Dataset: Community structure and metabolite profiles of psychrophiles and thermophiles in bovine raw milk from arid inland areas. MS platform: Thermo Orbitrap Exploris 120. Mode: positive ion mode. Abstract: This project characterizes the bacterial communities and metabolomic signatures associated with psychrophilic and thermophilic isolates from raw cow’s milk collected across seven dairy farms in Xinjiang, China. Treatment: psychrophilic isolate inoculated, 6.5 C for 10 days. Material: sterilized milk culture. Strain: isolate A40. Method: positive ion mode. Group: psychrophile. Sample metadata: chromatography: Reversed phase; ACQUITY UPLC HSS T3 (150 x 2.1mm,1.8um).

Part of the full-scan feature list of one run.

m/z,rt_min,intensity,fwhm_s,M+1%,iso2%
538.1424,6.66,2.6e5,9,-,-
313.2361,6.66,2.0e5,3,-,-
657.6235,6.66,8.7e4,3,-,-
394.3297,6.66,3.6e5,3,33,39
348.2905,6.66,2.4e5,3,-,-
372.3114,6.66,1.9e5,3,-,-
357.2622,6.66,1.4e5,3,-,-
369.2068,6.66,1.3e5,3,-,-
354.3377,6.66,1.0e5,2,-,-
456.4419,6.66,9.7e4,3,-,-
597.3947,6.66,8.9e4,2,-,-
129.0661,6.66,7.4e4,5,-,-
410.3872,6.67,2.8e5,27,-,-
523.1172,6.67,1.6e5,8,-,-
302.2695,6.67,1.5e5,8,-,-
781.5624,6.67,1.3e5,7,-,-
970.7746,6.67,1.2e5,2,-,-
866.5305,6.67,9.8e4,3,-,-
746.5684,6.67,8.4e4,3,-,-
244.1912,6.67,7.8e4,3,-,-
425.1968,6.67,3.0e5,3,-,-
522.1193,6.67,2.1e5,11,-,-
443.3351,6.67,1.4e5,11,-,-
614.1883,6.67,9.1e4,3,-,-
421.7335,6.67,7.5e4,2,-,-
685.6546,6.68,8.8e4,3,-,-
559.5182,6.68,1.5e5,23,-,-
539.1455,6.68,1.4e5,6,-,-
870.6684,6.68,8.5e4,2,-,-
137.1075,6.68,7.5e4,4,-,-
615.1629,6.69,2.2e5,12,-,-
382.4416,6.69,1.9e5,9,-,-
628.5010,6.69,1.1e5,9,-,-
130.5335,6.69,1.1e5,2,-,-
454.3384,6.69,9.9e4,18,-,-
429.3193,6.69,8.1e4,9,-,-
429.0898,6.69,6.7e4,1,-,-
409.2020,6.69,2.2e5,4,-,-
381.2066,6.69,1.7e5,4,-,-
199.1809,6.69,1.5e5,14,-,-
862.0318,6.69,1.5e5,2,-,-
543.1006,6.69,1.3e5,8,-,-
907.5362,6.69,1.2e5,23,-,-
301.0758,6.69,9.7e4,2,-,-
729.5712,6.69,9.6e4,8,-,-
374.2488,6.70,2.9e5,6,40,-
852.0125,6.70,1.8e5,2,-,-
131.5337,6.70,1.5e5,6,-,-
711.5227,6.70,1.4e5,15,-,-
540.1438,6.70,1.3e5,2,-,-
707.3931,6.70,1.2e5,1,-,-
540.4482,6.70,1.2e5,17,-,-
954.5448,6.70,1.1e5,20,-,-
843.8133,6.70,1.1e5,1,-,-
847.4200,6.70,1.1e5,4,-,-
782.7542,6.70,1.0e5,5,-,-
851.8166,6.70,1.8e5,8,-,-
662.5025,6.70,9.9e4,3,-,-
853.6708,6.70,1.0e5,14,-,-
231.1245,6.70,9.8e4,7,-,-
393.3526,6.70,9.1e4,3,-,-
178.9910,6.70,6.4e4,2,-,-
551.2993,6.71,3.7e5,4,-,-
298.2747,6.71,2.3e5,7,-,-
355.9821,6.71,1.9e5,2,-,-
893.7234,6.71,1.3e5,7,-,-
848.2120,6.71,1.2e5,2,-,-
398.4365,6.71,1.1e5,2,-,-
255.2325,6.71,1.1e5,5,-,-
510.2864,6.71,7.5e4,1,-,-
353.9866,6.71,2.9e5,3,-,-
595.1364,6.71,2.1e5,19,-,-
111.5211,6.71,1.6e5,8,-,-
554.5155,6.71,1.2e5,3,-,-
381.3526,6.71,1.1e5,2,-,-
671.4287,6.71,8.1e4,3,-,-
297.0832,6.72,3.5e5,3,-,-
389.1127,6.72,2.8e5,3,-,-
129.0184,6.72,2.6e5,3,-,-
223.0642,6.72,1.8e5,5,-,-
596.1381,6.72,1.3e5,15,-,-
423.2175,6.72,1.3e5,2,-,-
249.1013,6.72,1.1e5,2,-,-
455.3188,6.72,1.7e5,3,-,-
404.2651,6.72,1.4e5,3,-,-
299.3509,6.72,1.1e5,3,-,-
371.1021,6.73,3.3e5,3,-,-
188.0008,6.73,2.1e5,6,-,-
728.5678,6.73,2.0e5,14,-,-
816.7030,6.73,1.6e5,65,-,-
267.2688,6.73,1.1e5,5,-,-
439.2124,6.73,9.5e4,2,-,-
612.4846,6.73,3.7e5,3,61,-
434.3065,6.73,1.7e5,5,-,-
268.6614,6.73,1.7e5,2,-,-
177.1642,6.73,1.5e5,3,-,-
847.4193,6.73,1.4e5,4,-,-
396.7176,6.73,1.4e5,5,-,-
428.3980,6.73,1.3e5,1,-,-
915.7059,6.73,1.2e5,16,-,-
